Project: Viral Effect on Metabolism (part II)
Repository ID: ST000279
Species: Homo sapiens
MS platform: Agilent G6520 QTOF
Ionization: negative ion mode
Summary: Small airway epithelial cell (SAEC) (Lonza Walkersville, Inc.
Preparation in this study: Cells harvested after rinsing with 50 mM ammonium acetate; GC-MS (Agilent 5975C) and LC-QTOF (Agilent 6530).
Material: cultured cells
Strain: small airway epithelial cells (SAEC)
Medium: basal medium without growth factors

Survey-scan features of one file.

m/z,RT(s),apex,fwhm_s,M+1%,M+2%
263.046,6,1.6e3,9,-,-
344.990,14,1.0e3,12,-,-
344.984,15,1.5e3,22,-,-
307.016,19,1.5e3,7,-,-
325.186,19,1.3e3,9,-,-
380.978,22,1.4e3,16,-,-
325.183,23,2.0e3,68,23,-
339.199,23,1.8e3,16,-,-
691.973,23,1.3e3,26,-,-
1174.214,23,1.2e3,9,-,-
581.367,23,1.1e3,35,-,-
291.100,24,1.2e3,61,-,-
347.013,26,1.4e3,10,-,-
305.025,29,1.0e3,18,-,-
248.050,33,1.7e3,19,-,-
116.999,33,1.2e3,117,-,-
237.089,33,1.1e3,11,-,-
307.011,34,1.6e3,15,-,-
419.240,36,1.1e3,52,-,-
156.948,37,1.2e3,10,-,-
530.963,38,1.1e3,34,-,-
271.010,39,1.2e3,9,-,-
287.100,41,1.1e3,24,-,-
248.057,42,1.4e3,6,-,-
263.044,43,1.9e3,17,16,-
125.008,45,1.3e3,47,-,-
186.974,45,1.2e3,77,-,-
263.103,45,1.1e3,24,-,-
230.990,47,3.3e3,81,-,-
174.954,47,1.3e3,7,-,-
237.092,49,1.3e3,9,-,-
265.148,51,1.6e3,33,-,-
165.021,54,1.4e3,64,-,-
265.026,54,1.1e3,15,-,-
380.975,57,1.8e3,83,-,-
287.103,58,1.1e3,13,-,-
289.073,58,1.0e3,8,-,-
957.973,59,1.5e3,9,-,-
208.937,59,1.3e3,11,-,-
210.923,60,1.1e3,19,-,-
176.982,61,1.3e3,20,-,-
271.014,62,1.2e3,15,-,-
307.012,65,1.6e3,47,-,-
581.365,65,1.0e3,34,-,-
248.051,66,1.8e3,11,-,-
174.956,67,1.3e3,33,-,-
352.040,67,1.1e3,12,-,-
447.270,68,1.2e3,41,-,-
394.975,69,1.7e3,92,-,-
269.046,69,1.7e3,14,-,-
287.098,69,1.1e3,7,-,-
263.043,70,2.3e3,45,-,-
594.962,70,1.7e3,96,-,-
276.048,70,1.1e3,42,-,-
344.988,72,1.1e3,12,-,-
327.016,74,1.5e3,81,-,-
194.938,74,1.5e3,29,-,-
286.047,75,1.1e3,38,-,-
265.148,76,1.4e3,28,-,-
347.011,76,1.1e3,39,-,-
894.943,77,1.2e3,42,-,-
312.989,78,1.0e3,28,-,-
234.999,80,1.1e3,58,-,-
165.021,83,1.2e3,10,-,-
248.056,85,1.5e3,7,-,-
257.045,85,1.2e3,21,-,-
339.202,86,1.0e3,26,-,-
325.183,87,1.3e3,14,-,-
271.013,87,1.1e3,6,-,-
271.084,88,3.0e3,54,-,-
344.983,88,1.5e3,16,-,-
957.968,89,1.6e3,46,-,-
265.023,90,1.3e3,15,-,-
208.934,90,1.3e3,34,-,-
289.077,92,1.1e3,10,-,-
194.989,92,1.1e3,13,-,-
186.973,92,1.0e3,13,-,-
956.973,93,1.0e3,53,-,-
248.052,94,2.1e3,11,-,-
354.853,97,1.1e3,37,-,-
390.810,97,1.1e3,29,-,-
574.487,98,3.4e3,7,40,28
596.524,98,2.0e3,7,50,-
242.176,98,1.7e3,8,-,-
281.248,99,2.3e3,30,-,-
330.979,99,2.1e3,10,-,-
538.519,99,2.1e3,6,35,-
336.325,99,1.8e3,7,-,-
343.170,99,1.5e3,5,-,-
534.486,99,1.3e3,6,-,-
344.983,99,1.2e3,6,-,-
388.814,99,1.1e3,38,-,-
325.186,99,1.1e3,5,-,-
205.159,100,2.7e3,6,-,-
315.286,100,2.1e3,4,-,-
373.295,100,1.4e3,4,-,-
375.310,100,1.2e3,4,-,-
185.154,100,1.0e3,15,-,-
211.064,101,2.1e3,63,-,-
297.046,101,1.6e3,6,-,-
352.855,101,1.4e3,24,-,-
125.007,101,1.3e3,15,-,-
388.816,101,1.2e3,7,-,-
700.500,101,1.1e3,8,-,-
449.346,102,2.1e3,4,-,-
389.325,102,2.0e3,4,-,-
699.495,102,1.4e3,5,-,-
752.543,103,1.7e3,20,-,-
738.497,104,2.5e3,11,-,-
564.342,104,2.3e3,9,-,-
462.281,104,2.3e3,3,-,-
698.547,104,1.9e3,5,-,-
420.238,104,1.7e3,9,-,-
783.456,104,1.7e3,9,-,-
318.148,104,1.7e3,7,-,-
737.513,104,1.7e3,6,-,-
624.384,104,1.4e3,5,-,-
521.296,104,1.3e3,6,-,-
428.264,104,1.2e3,9,-,-
798.485,104,1.2e3,6,-,-
730.525,104,1.2e3,8,-,-
799.482,104,1.1e3,6,-,-
736.520,105,2.8e3,8,-,-
735.533,105,2.4e3,21,-,-
463.285,105,2.4e3,8,-,-
446.268,105,2.2e3,7,-,-
590.351,105,1.9e3,9,-,-
633.395,105,1.9e3,6,-,-
490.292,105,1.8e3,11,-,-
757.434,105,1.8e3,11,-,-
565.328,105,1.7e3,18,-,-
404.233,105,1.7e3,15,-,-
361.191,105,1.7e3,12,-,-
775.436,105,1.4e3,14,-,-
390.132,105,1.3e3,8,-,-
557.315,105,1.2e3,4,-,-
580.350,105,1.1e3,10,-,-
611.343,105,1.1e3,13,-,-
629.363,105,1.0e3,7,-,-
405.226,105,1.0e3,8,-,-
502.255,106,3.0e3,8,-,-
418.252,106,2.7e3,11,-,-
334.145,106,2.4e3,11,-,-
391.241,106,2.4e3,9,-,-
365.110,106,2.3e3,9,-,-
616.468,106,2.2e3,23,-,-
488.276,106,2.1e3,10,-,-
476.311,106,2.1e3,5,-,-
543.300,106,2.0e3,9,-,-
486.254,106,1.9e3,11,-,-
545.296,106,1.7e3,9,-,-
419.248,106,1.6e3,13,-,-
477.304,106,1.6e3,5,-,-
563.352,106,1.5e3,19,-,-
450.303,106,1.5e3,5,-,-
530.293,106,1.4e3,11,-,-
330.984,106,1.4e3,9,-,-
383.125,106,1.4e3,8,-,-
618.347,106,1.3e3,7,-,-
539.310,106,1.3e3,12,-,-
174.957,106,1.3e3,16,-,-
464.282,106,1.2e3,8,-,-
392.235,106,1.1e3,9,-,-
528.279,106,1.1e3,8,-,-
606.347,106,1.0e3,9,-,-
291.102,107,3.4e3,8,-,-
449.288,107,3.4e3,20,-,-
274.053,107,3.3e3,7,-,-
174.059,107,3.2e3,11,-,-
475.300,107,3.1e3,16,-,-
220.065,107,2.8e3,9,-,-
275.107,107,2.6e3,11,-,-
388.134,107,2.5e3,9,-,-
661.373,107,2.5e3,10,59,-
339.034,107,2.5e3,8,-,-
304.170,107,2.5e3,16,-,-
529.290,107,2.3e3,10,-,-
472.257,107,2.3e3,10,-,-
345.090,107,2.3e3,10,-,-
262.076,107,2.3e3,9,-,-
556.325,107,2.1e3,18,-,-
617.356,107,2.0e3,7,-,-
531.288,107,1.8e3,9,-,-
361.187,107,1.8e3,12,-,-
625.389,107,1.7e3,14,-,-
457.280,107,1.6e3,11,-,-
647.366,107,1.6e3,9,-,-
377.194,107,1.6e3,8,-,-
500.259,107,1.5e3,7,-,-
495.278,107,1.5e3,15,-,-
350.110,107,1.5e3,8,-,-
691.360,107,1.5e3,8,-,-
286.046,107,1.3e3,10,-,-
538.326,107,1.3e3,19,-,-
504.268,107,1.3e3,6,-,-
234.049,107,1.2e3,11,-,-
195.038,107,1.2e3,11,-,-
194.059,107,1.2e3,21,-,-
566.314,107,1.2e3,8,-,-
468.258,107,1.1e3,7,-,-
485.273,107,1.1e3,7,-,-
584.340,107,1.0e3,8,-,-
325.020,108,3.4e3,7,-,-
489.288,108,3.2e3,16,-,-
609.352,108,3.1e3,22,45,-
449.292,108,3.1e3,6,-,-
635.360,108,3.0e3,17,52,63
515.289,108,2.7e3,13,-,-
517.283,108,2.7e3,12,-,-
592.331,108,2.4e3,17,53,-
192.070,108,2.2e3,13,-,-
497.278,108,1.9e3,9,-,-
574.311,108,1.8e3,11,-,-
261.128,108,1.7e3,15,-,-
430.248,108,1.7e3,12,-,-
501.279,108,1.7e3,11,-,-
377.189,108,1.6e3,12,-,-
505.277,108,1.6e3,8,-,-
511.298,108,1.4e3,6,-,-
406.246,108,1.3e3,20,-,-
276.052,108,1.2e3,7,-,-
369.103,108,1.2e3,17,-,-
498.267,108,1.2e3,9,-,-
455.121,108,1.2e3,5,-,-
619.349,108,1.1e3,10,-,-
688.386,108,1.1e3,7,-,-
195.042,108,1.0e3,9,-,-
470.254,109,3.3e3,9,-,-
204.913,109,2.8e3,12,-,-
503.276,109,2.5e3,11,-,-
599.377,109,2.4e3,21,-,-
513.292,109,2.4e3,10,-,-
474.265,109,2.4e3,12,-,-
514.296,109,2.2e3,6,-,-
257.048,109,2.0e3,13,-,-
544.296,109,1.4e3,7,-,-
540.324,109,1.4e3,8,-,-
317.096,109,1.4e3,7,-,-
502.346,109,1.1e3,10,-,-
176.982,110,2.1e3,17,-,-
583.345,110,1.8e3,14,-,-
494.290,110,1.7e3,10,-,-
557.321,110,1.3e3,13,-,-
235.110,110,1.1e3,14,-,-
423.272,110,1.0e3,15,-,-
736.524,111,3.4e3,14,-,-
138.942,111,2.9e3,14,-,-
347.210,111,1.9e3,24,-,-
603.346,111,1.3e3,21,-,-
420.258,111,1.2e3,17,-,-
134.973,111,1.1e3,30,-,-
738.505,112,2.2e3,16,-,-
822.577,112,2.0e3,18,32,-
576.493,112,1.9e3,12,-,-
693.446,112,1.4e3,15,-,-
570.473,113,1.9e3,17,-,-
667.429,113,1.4e3,8,58,-
451.306,113,1.0e3,8,-,-
450.320,114,1.7e3,6,-,-
194.940,114,1.6e3,14,-,-
695.459,114,1.1e3,10,-,-
463.297,115,2.9e3,9,-,-
309.255,115,2.3e3,11,-,-
583.352,115,1.9e3,10,-,-
511.320,115,1.8e3,6,-,-
460.307,115,1.8e3,11,-,-
391.248,115,1.5e3,15,-,-
740.507,115,1.3e3,18,-,-
435.281,116,3.1e3,23,28,-
795.551,116,1.6e3,15,-,-
643.431,116,1.5e3,12,-,-
782.551,116,1.4e3,7,-,-
488.287,116,1.1e3,7,-,-
91.023,117,3.5e3,12,-,-
449.343,117,3.3e3,18,-,-
842.587,117,3.0e3,17,59,-
814.557,117,2.6e3,18,57,-
477.341,117,1.7e3,10,-,-
537.340,117,1.5e3,10,-,-
554.337,117,1.4e3,15,-,-
209.076,117,1.3e3,4,-,-
495.140,117,1.3e3,21,-,-
700.516,117,1.3e3,18,-,-
733.539,117,1.2e3,10,-,-
584.339,117,1.1e3,7,-,-
748.545,117,1.1e3,7,-,-
739.501,117,1.1e3,15,-,-
335.108,117,1.1e3,11,-,-
826.536,117,1.0e3,11,-,-
171.006,117,1.0e3,15,-,-
759.564,118,2.2e3,22,-,-
750.544,118,1.9e3,18,-,-
390.321,118,1.6e3,17,-,-
758.565,118,1.6e3,23,-,-
737.523,118,1.5e3,13,-,-
432.267,118,1.5e3,13,-,-
808.577,118,1.4e3,10,-,-
700.492,118,1.4e3,13,-,-
784.552,118,1.3e3,8,-,-
760.549,118,1.3e3,15,-,-
645.447,118,1.3e3,29,-,-
364.237,118,1.2e3,19,-,-
580.359,118,1.2e3,17,-,-
620.595,118,1.2e3,14,-,-
768.526,118,1.1e3,26,-,-
704.615,118,1.1e3,17,-,-
598.538,119,3.4e3,18,-,-
373.294,119,2.8e3,18,-,-
508.471,119,1.9e3,18,42,-
535.492,119,1.8e3,17,-,-
644.597,119,1.8e3,17,50,-
699.514,119,1.7e3,8,-,-
599.534,119,1.7e3,17,-,-
342.308,119,1.5e3,12,-,-
624.404,119,1.2e3,14,-,-
695.310,119,1.1e3,14,-,-
568.497,119,1.1e3,6,-,-
401.324,120,2.3e3,18,-,-
803.581,120,1.9e3,13,-,-
265.252,120,1.6e3,16,-,-
350.306,120,1.6e3,16,-,-
730.535,120,1.5e3,12,-,-
834.590,120,1.4e3,15,-,-
716.536,120,1.3e3,11,-,-
725.500,120,1.1e3,9,-,-
617.453,120,1.0e3,8,-,-
242.176,121,3.0e3,17,-,-
597.525,121,2.9e3,17,-,-
698.548,121,2.5e3,24,-,-
375.309,121,1.9e3,15,-,-
828.575,121,1.8e3,9,-,-
510.485,121,1.3e3,19,-,-
748.530,121,1.1e3,11,-,-
175.162,121,1.1e3,12,-,-
282.250,121,1.1e3,18,-,-
728.518,121,1.1e3,14,-,-
699.499,122,2.3e3,15,-,-
594.508,122,1.8e3,19,-,-
399.310,122,1.4e3,18,-,-
240.239,122,1.1e3,11,-,-
445.361,122,1.1e3,16,-,-
123.012,123,3.5e3,24,-,-
399.113,123,1.6e3,10,-,-
459.376,123,1.4e3,9,-,-
403.334,123,1.1e3,10,-,-
254.220,123,1.0e3,12,-,-
682.588,124,1.6e3,32,-,-
369.112,124,1.2e3,6,-,-
419.247,124,1.2e3,12,-,-
329.157,125,3.1e3,6,27,-
235.173,125,2.1e3,10,-,-
706.632,125,1.9e3,19,-,-
279.130,125,1.2e3,12,-,-
148.040,126,3.1e3,16,-,-
233.188,126,2.5e3,16,-,-
648.626,126,2.2e3,29,-,-
221.159,126,2.0e3,17,-,-
225.088,126,1.6e3,15,-,-
708.647,126,1.2e3,19,-,-
115.040,126,1.2e3,23,-,-
554.331,126,1.1e3,8,-,-
329.160,127,3.0e3,17,27,-
135.045,127,1.8e3,19,-,-
345.175,127,1.6e3,12,-,-
388.814,127,1.4e3,30,-,-
133.065,128,3.0e3,16,-,-
385.168,128,1.3e3,19,-,-
269.245,128,1.1e3,9,-,-
247.170,129,3.0e3,18,-,-
209.079,129,1.5e3,9,-,-
253.080,129,1.5e3,24,-,-
474.222,130,1.7e3,7,-,-
131.034,130,1.7e3,8,-,-
369.117,130,1.3e3,16,-,-
386.817,130,1.3e3,27,-,-
145.052,131,1.1e3,13,-,-
165.085,132,1.1e3,7,-,-
319.152,133,1.1e3,7,-,-
115.076,134,2.4e3,111,-,-
212.075,134,1.9e3,13,-,-
354.853,134,1.3e3,25,-,-
144.045,134,1.3e3,16,-,-
365.265,135,1.5e3,13,-,-
209.072,135,1.4e3,8,-,-
352.856,135,1.4e3,31,-,-
759.562,135,1.4e3,6,-,-
369.111,135,1.1e3,12,-,-
399.114,136,2.4e3,11,-,-
833.595,136,1.3e3,9,-,-
180.064,136,1.2e3,22,-,-
127.001,136,1.2e3,17,-,-
267.231,136,1.1e3,17,-,-
130.990,136,1.0e3,30,-,-
413.129,136,1.0e3,10,-,-
856.605,137,2.6e3,11,-,-
773.577,137,2.4e3,15,-,-
202.054,137,1.6e3,10,-,-
775.567,137,1.5e3,4,-,-
181.070,137,1.5e3,19,-,-
168.964,137,1.3e3,8,-,-
